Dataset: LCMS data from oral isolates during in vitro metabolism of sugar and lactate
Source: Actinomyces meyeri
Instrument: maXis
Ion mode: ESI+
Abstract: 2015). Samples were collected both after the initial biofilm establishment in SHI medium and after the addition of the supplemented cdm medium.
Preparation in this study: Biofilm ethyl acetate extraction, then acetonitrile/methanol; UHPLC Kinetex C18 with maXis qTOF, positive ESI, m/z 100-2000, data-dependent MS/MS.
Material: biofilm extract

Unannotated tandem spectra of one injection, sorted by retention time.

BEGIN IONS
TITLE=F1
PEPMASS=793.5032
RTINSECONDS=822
109.1012 9
135.1019 9
136.1053 10
150.1280 9
172.1117 9
184.0691 18
198.9807 9
201.1087 9
216.9133 9
268.9635 10
313.2346 10
315.1519 9
382.3047 9
388.1952 11
431.3057 9
441.2963 12
442.2485 9
481.3593 11
518.3459 9
528.3804 9
537.3986 10
611.9274 9
643.4469 9
654.9575 10
680.9620 9
791.5872 11
791.6376 11
793.4948 100
END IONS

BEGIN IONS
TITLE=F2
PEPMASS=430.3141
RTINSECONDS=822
116.0525 6
132.9843 5
134.0974 7
147.1182 6
158.9594 17
158.9783 7
173.1288 6
192.0878 5
199.1436 5
208.8903 5
226.9446 28
229.1967 5
260.0563 5
261.2419 6
279.0536 7
294.9285 5
314.1422 5
346.1275 5
358.2166 5
373.0380 5
377.2705 5
383.2898 5
388.3487 100
389.3504 45
390.1976 7
390.3618 5
393.3094 5
428.2896 5
END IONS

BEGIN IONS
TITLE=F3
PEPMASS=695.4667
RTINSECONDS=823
136.1098 21
156.1362 17
203.0409 15
354.0999 16
366.3719 16
393.1061 20
395.1004 20
420.8835 15
425.0706 17
425.1503 23
441.2378 29
441.2820 20
477.3113 16
495.2821 16
507.9721 21
559.5361 15
589.1078 21
590.1284 15
591.1244 23
622.5922 16
691.4846 15
692.3482 44
692.5115 16
693.0897 26
693.3589 21
693.4351 18
693.4562 21
695.4597 100
END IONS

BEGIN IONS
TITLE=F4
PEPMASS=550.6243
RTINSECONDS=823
116.0517 15
130.1548 22
134.0904 7
136.1125 7
150.1248 17
151.1280 7
167.0117 8
173.0685 9
232.1648 7
251.1759 8
275.9008 9
282.2728 9
285.2210 8
298.3430 13
307.2874 9
329.1317 8
367.3783 8
427.3468 8
441.2846 19
463.2806 8
493.5388 7
508.4146 7
513.3124 8
547.2003 10
547.4207 10
548.3285 12
548.4302 8
550.6181 100
END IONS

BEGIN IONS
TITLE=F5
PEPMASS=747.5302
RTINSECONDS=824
135.0994 3
151.1265 4
327.2326 4
679.5373 100
680.5406 47
681.5418 13
END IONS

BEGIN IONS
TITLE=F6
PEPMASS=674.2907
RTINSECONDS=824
136.1075 3
150.1241 7
156.1368 10
172.1127 11
210.0877 6
211.0901 4
220.9828 3
250.1158 3
259.1029 6
260.1160 3
282.0903 25
283.0968 5
284.0832 3
314.0630 37
315.0648 9
316.0594 8
346.0362 8
347.0342 3
457.1114 3
466.0991 4
467.1145 9
468.0982 12
469.1068 5
470.0975 4
483.0967 4
671.2019 3
672.2006 6
674.2825 100
END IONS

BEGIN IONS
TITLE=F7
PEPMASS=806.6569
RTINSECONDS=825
107.9629 10
134.9971 20
135.1009 12
150.1264 26
172.1098 10
184.0734 11
185.0724 10
210.0898 25
216.9161 15
228.1041 10
266.9793 10
288.2742 11
299.0345 11
313.2678 10
360.9107 10
365.1539 10
366.1305 10
367.2256 10
388.1440 11
417.0661 24
441.2849 100
442.2971 43
449.0362 44
450.0346 12
668.4876 10
679.5385 30
708.8863 10
804.5801 12
END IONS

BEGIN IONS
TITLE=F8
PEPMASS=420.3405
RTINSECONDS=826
107.0899 4
109.1011 5
116.0495 4
121.0286 5
122.0576 5
123.1130 5
127.1456 5
129.9901 4
137.1310 4
149.0209 100
149.1284 6
150.0257 12
151.0292 4
161.1283 7
172.1115 28
180.1402 5
189.1612 5
201.1226 4
203.1372 9
216.9227 9
275.1673 8
285.2107 6
304.2665 6
350.2946 5
373.3105 4
387.2034 4
409.3435 4
420.3380 33
END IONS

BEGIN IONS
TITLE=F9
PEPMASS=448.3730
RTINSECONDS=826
107.9649 21
135.0184 13
137.0494 14
138.0484 15
167.9956 22
172.1089 21
198.1252 13
226.9472 12
236.9745 14
238.9823 14
243.9327 22
281.1517 13
282.2745 23
284.1161 16
309.9744 16
381.2922 17
384.0573 13
404.2424 15
405.0105 14
405.3048 36
406.3118 14
406.3613 14
407.3255 24
429.2452 14
432.2446 14
443.3159 13
445.3390 13
448.3703 100
END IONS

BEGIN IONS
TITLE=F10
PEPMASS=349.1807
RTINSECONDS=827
123.0843 7
134.9998 14
167.9893 7
169.9875 7
176.0607 7
184.0773 10
185.8908 8
207.0904 6
265.9655 5
280.9882 6
309.1949 8
310.2141 6
311.1998 5
334.1437 3
337.1700 4
347.1571 6
347.2202 4
349.1772 100
END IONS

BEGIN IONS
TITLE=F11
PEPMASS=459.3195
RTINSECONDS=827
109.0990 24
156.1377 71
157.1415 27
183.1146 26
195.0613 25
199.1727 27
200.1850 46
203.0634 22
285.2140 22
305.2045 22
311.2841 24
325.2041 28
367.1682 27
403.3219 22
417.3128 75
419.3195 63
419.3615 27
420.3243 22
421.3356 29
441.3151 21
451.1566 24
455.3385 22
456.3147 41
456.4202 32
457.3026 48
457.3365 67
457.4131 34
459.3155 100
END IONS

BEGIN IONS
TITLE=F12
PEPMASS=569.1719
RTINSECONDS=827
130.1535 20
134.9975 10
150.1253 100
151.1326 11
158.9643 12
226.9411 20
251.2546 11
261.1161 13
270.1800 23
270.2245 12
271.1249 11
280.1614 13
294.0606 11
303.1843 10
323.0936 12
362.9157 37
378.1634 11
430.9291 10
441.2907 21
465.3687 12
485.2789 11
490.0782 11
500.8649 10
567.2612 10
567.3443 34
567.3700 23
567.4416 19
569.1756 11
END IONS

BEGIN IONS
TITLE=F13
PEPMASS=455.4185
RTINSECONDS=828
130.1588 5
143.1138 7
156.1353 47
157.1396 6
199.1768 100
200.1814 22
217.1875 42
218.1901 6
273.2490 3
282.2760 5
283.2746 5
417.3052 5
453.3081 7
453.3453 7
455.4125 50
END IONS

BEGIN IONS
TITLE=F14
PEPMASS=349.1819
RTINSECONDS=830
121.0986 11
164.1382 9
216.9247 10
226.9362 8
236.9223 7
250.1296 12
260.2324 12
265.9492 10
276.1353 11
288.2401 9
311.1787 8
318.1971 8
319.2097 11
346.2529 6
347.1570 7
347.3392 8
349.1785 100
END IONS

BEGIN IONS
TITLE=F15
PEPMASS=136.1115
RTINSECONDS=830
93.0657 3
95.0854 3
96.0426 1
105.0653 1
106.0644 4
107.0713 3
117.0593 1
118.0627 3
119.0682 1
120.0780 8
121.0862 35
122.0881 5
123.0931 1
124.0732 1
132.0699 1
134.0938 10
136.1096 100
END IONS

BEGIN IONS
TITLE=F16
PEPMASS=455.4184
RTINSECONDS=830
107.0837 14
109.0969 12
143.0881 13
143.1129 11
167.9911 19
168.9925 12
172.1199 15
186.8824 11
199.1759 100
200.1898 14
217.1858 54
218.1839 14
244.2005 11
282.2792 14
312.2820 17
318.0053 19
405.3386 15
411.3549 13
414.2622 11
415.2823 12
417.3005 12
437.2980 12
437.3271 12
438.2265 13
452.3487 18
452.5525 13
452.7939 15
455.4123 65
END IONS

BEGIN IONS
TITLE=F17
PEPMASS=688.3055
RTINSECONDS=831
150.1239 26
210.0885 13
217.1019 25
226.9526 14
227.1251 12
264.1275 11
296.1043 26
306.1020 12
309.1808 11
310.1236 11
328.0772 41
329.0796 13
360.0429 13
367.2267 16
368.2289 11
480.1257 12
481.1271 12
482.1158 12
497.3434 11
605.1024 11
620.5106 13
683.4091 11
685.4214 15
685.4740 21
686.3371 30
686.4304 16
686.4832 17
688.2972 100
END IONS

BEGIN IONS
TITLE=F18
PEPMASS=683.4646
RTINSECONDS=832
117.0873 8
150.1279 18
151.1286 14
158.9604 7
166.1663 7
172.1139 7
183.1726 7
188.9859 7
203.0535 12
216.9246 12
217.1028 9
218.0987 7
226.9436 8
243.1875 8
258.1657 9
281.0414 7
310.1263 7
340.3497 19
341.3582 16
342.3519 11
393.1477 10
427.2222 19
480.1194 11
483.2820 7
680.5472 16
681.2476 9
681.5807 7
683.4581 100
END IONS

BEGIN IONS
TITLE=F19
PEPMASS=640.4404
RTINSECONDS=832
116.0516 8
141.0930 7
150.1229 19
151.1278 8
166.9986 7
172.1139 8
211.1134 7
226.9451 7
229.9561 7
268.1737 8
281.1648 8
324.2033 14
325.2058 12
341.1995 7
343.2323 10
356.1922 8
414.1649 7
438.2848 7
465.4371 7
496.4279 16
571.8991 7
597.1002 7
610.4600 7
637.4000 7
638.3539 10
638.4085 15
638.4557 7
640.4331 100
END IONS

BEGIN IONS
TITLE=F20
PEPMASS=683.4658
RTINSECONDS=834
150.1256 32
156.1426 14
173.0715 48
197.1822 16
209.1661 14
216.1457 14
221.1454 17
226.9421 26
227.9807 15
241.2024 16
243.0777 14
243.1908 14
279.0432 15
281.0815 14
319.2309 14
346.1602 15
367.0612 19
427.2022 15
427.2090 15
443.4162 15
475.3083 14
480.1180 14
485.3576 18
500.2769 17
522.3171 14
598.9496 14
680.4081 29
683.4562 100
END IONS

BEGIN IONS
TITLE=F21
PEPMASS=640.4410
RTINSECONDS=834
150.1215 5
164.1403 14
164.9244 6
172.1114 11
187.1110 5
192.9102 6
231.0893 6
234.1763 5
259.1227 5
265.1870 6
283.1305 6
284.1729 6
302.2354 5
311.2537 5
336.1583 6
337.1698 10
356.1940 7
357.2047 7
379.9089 6
465.3642 5
493.3746 6
501.2663 8
503.4156 7
589.7120 6
637.3658 6
637.4507 7
637.5427 6
640.4329 100
END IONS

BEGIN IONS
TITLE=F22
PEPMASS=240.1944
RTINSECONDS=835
95.0855 7
96.0836 7
110.0532 4
124.1088 7
125.0929 7
128.1091 5
135.1202 6
139.1074 4
152.1039 14
153.1630 5
156.1378 4
165.9716 7
171.9914 6
173.1443 5
180.1722 5
181.1539 6
198.1000 5
222.1855 4
225.2396 4
240.1913 100
END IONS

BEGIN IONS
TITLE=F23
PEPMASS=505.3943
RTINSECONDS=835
121.1030 8
150.1257 18
227.1822 9
231.0610 9
284.2832 8
310.3054 20
406.2129 8
418.2746 12
419.2784 12
444.4438 9
461.3301 58
462.3336 45
463.3477 100
464.3462 64
465.3064 21
465.3612 50
466.3091 11
466.3702 26
467.3272 18
467.3791 9
468.3295 16
479.3306 10
502.2765 23
502.4838 21
503.2753 24
503.3134 11
503.4088 41
503.4901 17
END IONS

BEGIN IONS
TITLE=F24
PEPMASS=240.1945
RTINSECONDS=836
95.0834 7
123.0777 6
124.0954 6
125.0945 14
135.1155 5
137.0913 5
152.1026 14
169.0728 3
170.0991 6
175.0270 6
180.1722 5
181.1574 18
182.1571 5
184.1367 3
198.1784 5
210.1229 9
224.1328 5
225.1291 3
226.1544 4
240.1911 100
END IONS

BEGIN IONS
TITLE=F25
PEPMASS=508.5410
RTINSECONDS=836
116.0495 9
158.9655 7
230.1716 5
240.2639 5
243.9426 7
256.2603 15
284.2911 18
313.2782 5
317.9979 9
377.3512 5
395.8113 5
425.4602 5
433.3535 5
437.1775 5
463.3580 5
464.3487 9
465.3098 8
465.3621 47
466.3106 5
466.3661 8
467.3197 18
468.3251 6
469.3356 16
485.3326 6
505.4211 25
506.3549 6
506.4294 22
508.5363 100
END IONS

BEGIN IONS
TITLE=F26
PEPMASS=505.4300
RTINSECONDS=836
136.1138 7
150.1236 16
151.1328 14
172.1131 11
173.0919 8
256.2631 14
257.2777 10
284.2885 12
287.2376 7
418.2764 20
419.2822 11
421.2180 7
461.3313 80
462.3348 62
463.3469 100
464.3457 34
465.3039 17
465.3623 34
466.3633 20
467.3219 23
479.3480 8
502.4848 7
502.7965 9
503.3043 12
503.3714 11
503.4150 29
503.4955 10
505.4242 80
END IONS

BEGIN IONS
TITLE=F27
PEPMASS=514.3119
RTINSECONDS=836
109.0616 10
116.1053 7
130.1558 8
167.9929 10
209.1231 8
226.9436 8
228.2351 8
283.2519 10
311.2877 8
367.2979 8
444.3557 9
445.3474 8
446.9984 8
459.4075 8
471.0961 11
473.0844 9
473.6916 8
475.3549 11
477.3144 13
477.3556 16
486.3361 8
489.3780 8
511.3611 15
511.3920 17
512.3185 8
512.3926 11
512.5045 36
514.3057 100
END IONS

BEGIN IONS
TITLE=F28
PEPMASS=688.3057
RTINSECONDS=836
121.0592 13
150.1252 100
151.1309 12
164.1434 11
181.0414 10
217.1021 15
263.1623 11
270.9906 11
275.1904 13
288.1220 11
296.1118 11
297.1161 11
313.2641 11
328.0780 17
355.0628 11
405.1610 11
438.2643 13
477.1718 12
481.1055 11
486.1857 14
574.2388 11
619.5162 60
620.5184 22
645.3709 11
671.4492 14
685.2795 11
686.1019 14
688.2992 48
END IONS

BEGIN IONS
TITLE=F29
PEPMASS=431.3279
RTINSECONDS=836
121.0986 12
132.0814 15
137.1310 16
149.0215 14
158.9627 28
159.1111 15
163.1505 21
184.8855 13
195.0530 16
226.9469 100
228.9494 10
236.9744 16
238.0234 17
285.2309 16
295.0204 14
326.2134 16
362.9134 18
365.1233 11
366.8442 10
387.3521 17
390.3569 23
391.3616 13
393.3047 14
427.1202 13
429.3013 28
429.3776 12
429.4284 20
431.3257 92
END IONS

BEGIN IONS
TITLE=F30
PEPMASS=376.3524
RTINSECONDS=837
150.1289 7
153.1358 8
158.9580 8
167.9955 9
170.1017 8
173.0789 7
208.2060 7
226.9453 7
264.9182 5
280.0616 5
310.1791 3
321.0899 8
334.2892 6
335.2943 6
336.9800 8
355.9672 6
357.2299 8
374.1800 4
374.2416 5
374.2798 6
374.3318 67
376.3470 100
END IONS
